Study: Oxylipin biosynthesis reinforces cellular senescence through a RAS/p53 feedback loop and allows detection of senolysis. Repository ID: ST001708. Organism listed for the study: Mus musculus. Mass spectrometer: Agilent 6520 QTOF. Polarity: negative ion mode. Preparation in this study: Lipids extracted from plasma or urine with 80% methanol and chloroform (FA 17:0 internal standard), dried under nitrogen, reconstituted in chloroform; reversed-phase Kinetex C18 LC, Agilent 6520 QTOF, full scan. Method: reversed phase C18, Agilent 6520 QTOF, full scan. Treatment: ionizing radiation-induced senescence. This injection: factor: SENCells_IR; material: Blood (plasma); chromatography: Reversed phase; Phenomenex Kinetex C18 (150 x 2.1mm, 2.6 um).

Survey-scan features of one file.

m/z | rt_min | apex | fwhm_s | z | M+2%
339.254 | 17.47 | 6.0e3 | 6 | 1 | -
269.214 | 17.49 | 2.3e3 | 11 | - | -
431.300 | 17.52 | 7.0e3 | 40 | 1 | -
301.166 | 17.63 | 3.3e3 | 22 | - | -
399.321 | 17.68 | 5.5e3 | 39 | - | -
582.375 | 17.68 | 5.2e3 | 12 | - | -
185.190 | 17.68 | 2.3e3 | 48 | - | -
508.340 | 17.69 | 5.1e3 | 9 | 1 | -
226.979 | 17.73 | 4.2e3 | 9 | - | -
464.314 | 18.01 | 6.9e3 | 8 | 1 | -
199.170 | 18.03 | 2.9e4 | 7 | 1 | -
205.160 | 18.13 | 1.0e4 | 23 | 1 | -
295.227 | 18.13 | 3.3e3 | 23 | 1 | -
473.283 | 18.16 | 8.4e3 | 9 | 1 | -
269.212 | 18.18 | 2.4e3 | 12 | - | -
305.177 | 18.20 | 2.8e3 | 25 | - | -
299.256 | 18.23 | 7.0e3 | 21 | 1 | -
297.187 | 18.33 | 6.3e3 | 23 | - | -
249.186 | 18.38 | 1.0e4 | 14 | - | -
225.221 | 18.42 | 6.9e3 | 18 | 1 | -
271.228 | 18.43 | 1.3e4 | 13 | - | -
250.145 | 18.48 | 1.1e4 | 25 | 1 | -
381.209 | 18.55 | 3.1e3 | 23 | - | -
299.202 | 18.58 | 4.8e4 | 24 | 1 | 4
435.179 | 18.58 | 2.3e3 | 9 | - | -
311.254 | 18.79 | 3.2e3 | 9 | - | -
384.935 | 18.79 | 3.2e3 | 8 | - | -
788.541 | 18.79 | 2.9e3 | 15 | - | -
297.243 | 18.84 | 1.4e4 | 27 | 1 | -
269.212 | 18.84 | 2.7e3 | 11 | - | -
314.220 | 18.94 | 9.0e3 | 25 | - | -
194.987 | 18.94 | 2.3e3 | 6 | - | -
311.202 | 18.99 | 1.1e4 | 26 | - | -
1035.993 | 18.99 | 7.6e3 | 30 | - | -
395.224 | 18.99 | 2.5e3 | 25 | - | -
313.217 | 19.01 | 3.8e4 | 25 | - | -
312.205 | 19.06 | 2.9e3 | 21 | - | -
355.207 | 19.07 | 2.3e3 | 25 | - | -
213.183 | 19.09 | 3.5e3 | 27 | - | -
99.009 | 19.12 | 4.0e3 | 10 | - | -
437.292 | 19.29 | 4.3e3 | 27 | - | -
177.095 | 19.48 | 3.1e3 | 27 | - | -
301.217 | 19.49 | 2.7e4 | 35 | 1 | -
601.256 | 19.54 | 3.3e3 | 24 | - | -
384.935 | 19.60 | 3.2e3 | 18 | - | -
309.187 | 19.60 | 2.8e3 | 28 | - | -
487.257 | 19.60 | 2.4e3 | 6 | - | -
864.574 | 19.66 | 2.4e3 | 121 | - | -
788.542 | 19.66 | 2.4e3 | 52 | - | -
226.978 | 19.90 | 6.0e3 | 26 | - | -
277.216 | 20.05 | 3.0e3 | 29 | - | -
284.267 | 20.07 | 2.9e3 | 504 | - | -
814.558 | 20.10 | 4.2e3 | 79 | - | -
228.204 | 20.20 | 5.5e3 | 22 | - | -
227.201 | 20.25 | 3.3e4 | 24 | - | -
1035.993 | 20.25 | 7.1e3 | 9 | - | -
799.009 | 20.25 | 4.4e3 | 31 | - | -
409.330 | 20.37 | 5.3e3 | 11 | 1 | -
185.190 | 20.40 | 2.4e3 | 39 | - | -
328.236 | 20.45 | 3.2e3 | 8 | - | -
740.522 | 20.47 | 3.1e3 | 112 | - | -
327.233 | 20.61 | 1.4e4 | 25 | - | -
384.935 | 20.61 | 5.8e3 | 19 | - | -
747.515 | 20.66 | 5.1e3 | 192 | - | -
365.248 | 20.66 | 4.1e3 | 36 | - | -
375.275 | 20.71 | 4.8e3 | 25 | - | -
254.221 | 20.71 | 3.6e3 | 29 | - | -
328.239 | 20.71 | 2.9e3 | 8 | - | -
890.590 | 20.71 | 2.8e3 | 85 | - | -
253.217 | 20.76 | 1.6e4 | 30 | - | -
299.259 | 20.77 | 4.6e3 | 21 | - | -
389.291 | 20.81 | 3.1e5 | 29 | 1 | 4
204.971 | 20.81 | 3.2e3 | 51 | - | -
248.960 | 20.86 | 2.8e4 | 39 | - | -
520.910 | 20.86 | 3.0e3 | 21 | - | -
1033.988 | 20.91 | 1.8e5 | 9 | - | -
746.512 | 20.91 | 1.0e4 | 184 | - | -
304.236 | 20.96 | 5.4e3 | 27 | - | -
691.397 | 20.96 | 3.3e3 | 37 | - | -
655.421 | 21.01 | 3.5e4 | 33 | 1 | 14
769.415 | 21.01 | 1.9e4 | 15 | - | -
303.233 | 21.06 | 2.3e4 | 27 | - | -
771.424 | 21.06 | 3.1e3 | 30 | - | -
764.527 | 21.06 | 3.0e3 | 88 | - | -
416.310 | 21.11 | 2.6e3 | 64 | - | -
297.242 | 21.13 | 2.9e3 | 26 | 1 | -
770.419 | 21.16 | 8.6e3 | 29 | - | -
226.978 | 21.31 | 5.8e3 | 32 | - | -
329.247 | 21.31 | 2.4e3 | 35 | - | -
653.405 | 21.33 | 4.2e3 | 34 | - | -
279.233 | 21.41 | 9.6e3 | 31 | 1 | -
415.306 | 21.41 | 8.4e3 | 59 | - | -
1035.992 | 21.41 | 7.5e3 | 12 | - | -
241.217 | 21.51 | 1.3e4 | 41 | - | -
890.587 | 21.62 | 2.8e3 | 33 | - | -
764.534 | 21.67 | 4.6e3 | 60 | - | -
695.312 | 21.87 | 1.3e5 | 36 | - | -
697.318 | 21.87 | 1.4e4 | 35 | - | -
491.357 | 21.87 | 3.5e3 | 42 | - | -
327.233 | 21.90 | 2.4e3 | 38 | - | -
